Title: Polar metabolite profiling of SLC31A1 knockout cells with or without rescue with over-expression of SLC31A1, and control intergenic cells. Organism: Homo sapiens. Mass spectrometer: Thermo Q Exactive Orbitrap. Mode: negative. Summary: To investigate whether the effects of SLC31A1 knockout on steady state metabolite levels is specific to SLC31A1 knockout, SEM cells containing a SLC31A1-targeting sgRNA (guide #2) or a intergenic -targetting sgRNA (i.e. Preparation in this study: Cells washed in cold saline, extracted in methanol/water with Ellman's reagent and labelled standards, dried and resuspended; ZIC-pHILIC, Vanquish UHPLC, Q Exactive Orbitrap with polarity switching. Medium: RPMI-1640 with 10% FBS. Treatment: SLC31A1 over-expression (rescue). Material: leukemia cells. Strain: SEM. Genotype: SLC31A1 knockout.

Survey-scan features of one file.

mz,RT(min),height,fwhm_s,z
106.041,0.13,1.1e7,6,1
132.057,0.13,7.7e6,6,-
107.036,0.13,7.6e6,6,-
171.068,0.13,5.4e6,6,-
145.052,0.13,4.1e6,6,-
94.981,0.20,1.7e7,6,-
94.981,0.30,1.8e7,10,-
106.041,0.33,1.0e7,6,1
132.057,0.33,6.4e6,6,-
107.036,0.33,6.3e6,6,-
94.981,0.60,1.7e7,6,-
94.981,0.67,1.8e7,7,-
94.981,0.77,1.8e7,6,-
94.981,0.92,1.8e7,4,-
94.981,1.00,2.0e7,13,-
106.041,1.13,8.3e6,7,1
107.036,1.13,8.1e6,7,-
132.057,1.13,6.3e6,7,-
145.052,1.13,4.5e6,7,-
94.981,1.32,2.2e7,11,-
106.041,1.35,8.6e6,7,1
107.036,1.35,6.8e6,7,-
132.057,1.35,6.4e6,7,-
145.052,1.35,4.0e6,7,-
172.958,1.35,3.9e6,7,-
94.981,1.51,1.9e7,21,-
885.551,1.62,1.5e7,14,1
339.200,1.67,4.5e7,14,1
788.547,1.67,9.6e6,19,1
846.588,1.67,4.3e6,32,1
325.184,1.70,2.5e8,13,1
820.572,1.70,8.2e6,35,1
311.169,1.72,3.7e8,13,1
297.153,1.72,2.3e8,13,1
298.943,1.72,1.1e8,8,-
283.264,1.72,1.7e7,16,1
374.245,1.72,1.6e7,16,1
435.958,1.72,9.8e6,9,-
300.939,1.72,5.0e6,8,-
255.233,1.78,2.9e7,13,1
749.189,1.78,1.5e7,13,1
299.149,1.78,1.1e7,13,-
309.153,1.78,5.5e6,12,1
299.947,1.78,5.5e6,8,1
379.007,1.80,9.5e8,12,1
422.997,1.80,8.4e8,13,1
226.018,1.80,4.2e8,13,1
153.997,1.80,2.7e8,14,1
333.014,1.80,1.1e8,12,1
847.001,1.80,9.8e7,13,1
350.975,1.80,8.6e7,12,1
242.013,1.80,8.3e7,12,1
735.174,1.80,3.6e7,11,1
721.158,1.80,2.6e7,11,1
265.029,1.80,1.8e7,11,1
454.969,1.80,1.3e7,13,-
332.006,1.80,1.3e7,11,-
347.035,1.80,1.3e7,11,1
364.986,1.80,1.2e7,13,-
169.992,1.80,1.0e7,14,-
289.980,1.80,9.5e6,9,1
349.009,1.80,8.1e6,12,-
420.034,1.80,5.8e6,13,1
528.274,1.80,4.5e6,21,1
283.138,1.80,4.4e6,10,-
276.988,1.80,4.2e6,11,1
306.986,1.82,5.0e7,13,1
295.138,1.82,4.8e6,10,1
152.989,1.83,6.5e6,24,-
180.012,1.83,4.1e6,13,-
408.981,1.85,5.8e6,11,-
293.176,1.86,7.0e6,14,1
393.023,1.86,4.1e6,14,-
274.003,1.88,2.3e7,8,1
199.170,1.88,4.4e6,9,-
682.013,1.93,5.5e6,6,1
547.964,1.96,8.3e7,11,1
258.008,1.96,3.0e7,7,1
171.139,1.96,1.7e7,11,1
210.041,1.96,6.4e6,9,-
157.123,1.99,6.0e7,10,1
165.041,1.99,1.1e7,8,1
333.092,2.03,6.1e7,8,1
192.049,2.04,9.6e7,10,1
143.108,2.04,3.2e7,10,1
289.102,2.04,2.2e7,8,1
212.012,2.04,4.7e6,8,-
323.035,2.06,7.1e6,7,1
279.045,2.07,2.3e7,7,1
242.176,2.09,1.2e7,6,1
457.054,2.11,1.1e7,6,1
129.092,2.12,2.7e7,8,1
275.136,2.12,8.0e6,6,1
224.039,2.12,7.8e6,6,1
197.987,2.12,5.7e6,22,1
197.996,2.12,4.6e6,6,-
312.055,2.14,4.2e6,6,1
115.077,2.17,1.0e7,16,-
106.041,2.17,6.7e6,6,-
107.036,2.17,4.0e6,6,-
138.020,2.25,4.8e6,19,-
153.023,2.28,6.6e7,16,1
157.983,2.28,7.8e6,8,-
169.992,2.31,2.2e7,13,-
129.056,2.31,5.4e6,16,1
155.986,2.39,3.3e7,16,1
199.976,2.39,6.4e6,18,1
161.036,2.41,1.4e7,16,1
126.996,2.41,6.8e6,16,-
138.020,2.41,6.6e6,8,-
129.056,2.41,5.1e6,11,-
118.904,2.52,4.1e6,8,-
120.999,2.57,4.1e7,19,-
91.022,2.60,4.7e6,8,1
138.020,2.65,8.7e6,11,1
161.989,2.65,5.4e6,22,-
172.958,2.65,4.6e6,8,-
468.954,2.81,4.4e6,49,-
170.001,2.87,3.6e7,16,1
126.012,2.87,4.6e6,16,1
178.992,2.89,2.9e8,78,1
148.994,2.89,1.6e8,81,1
222.982,2.89,1.3e8,59,1
193.008,2.89,1.3e8,83,1
446.972,2.89,7.0e7,64,1
120.999,2.89,5.4e7,67,1
150.002,2.89,3.1e7,81,1
122.007,2.89,2.5e7,59,1
94.981,2.89,2.2e7,96,-
106.041,2.89,1.2e7,6,-
147.020,2.89,1.0e7,81,1
172.958,2.89,8.2e6,6,-
220.019,2.89,6.7e6,59,-
232.925,2.89,6.2e6,3,-
107.036,2.89,5.9e6,6,-
161.989,2.89,5.6e6,57,1
261.937,2.89,5.6e6,13,1
132.057,2.89,4.0e6,6,-
164.989,2.89,4.0e6,102,-
145.052,2.89,3.9e6,6,-
138.020,3.00,1.1e7,14,-
121.029,3.00,7.3e6,6,-
353.049,3.18,4.6e6,16,1
121.030,3.19,1.3e7,16,1
152.989,3.27,2.5e7,8,-
122.991,3.29,6.5e6,6,-
110.991,3.32,4.8e6,10,-
458.910,3.37,8.1e7,39,-
126.968,3.37,1.2e7,10,-
460.905,3.39,1.3e7,38,-
459.913,3.42,1.3e7,40,-
135.030,3.43,4.3e6,13,-
122.007,3.50,1.6e7,24,-
122.991,3.53,2.5e7,13,-
410.960,3.53,9.6e6,18,1
428.932,3.56,8.2e7,36,-
338.958,3.58,2.5e7,36,-
124.994,3.58,1.0e7,16,-
106.041,3.58,9.8e6,6,-
124.991,3.58,7.3e6,11,-
426.968,3.58,4.4e6,29,-
172.958,3.58,4.1e6,6,-
228.951,3.61,4.0e7,5,-
426.937,3.64,7.1e8,32,1
292.965,3.64,5.7e7,36,-
429.936,3.64,1.4e7,29,1
185.964,3.64,1.4e7,41,-
520.964,3.64,1.3e7,12,1
153.992,3.64,1.0e7,16,-
294.960,3.64,8.2e6,32,1
152.971,3.64,4.7e6,38,-
490.882,3.64,4.1e6,3,-
124.994,3.69,1.1e7,6,-
293.968,3.69,7.3e6,36,1
291.957,3.69,6.0e6,25,-
184.961,3.72,2.1e8,40,-
154.963,3.72,8.4e7,41,-
126.968,3.72,3.2e7,22,1
186.957,3.72,1.9e7,38,-
382.948,3.72,1.6e7,31,1
229.959,3.72,1.0e7,40,-
430.928,3.72,4.4e6,19,-
822.910,3.74,8.5e6,35,-
339.961,3.74,4.0e6,24,1
155.966,3.77,5.6e6,40,-
156.959,3.80,7.1e6,48,-
124.994,3.82,1.5e7,59,-
164.018,3.82,5.3e6,60,-
823.913,3.82,4.1e6,24,-
289.954,3.85,6.8e6,29,-
416.947,3.85,5.9e6,27,-
107.991,3.90,1.8e7,81,-
122.991,3.95,6.7e7,30,-
185.969,3.95,8.9e6,91,-
139.989,4.03,2.0e7,19,-
151.981,4.11,1.0e7,110,-
257.959,4.11,4.7e6,16,-
122.991,4.14,7.9e7,6,-
351.979,4.14,3.3e7,105,-
139.989,4.14,2.7e7,6,-
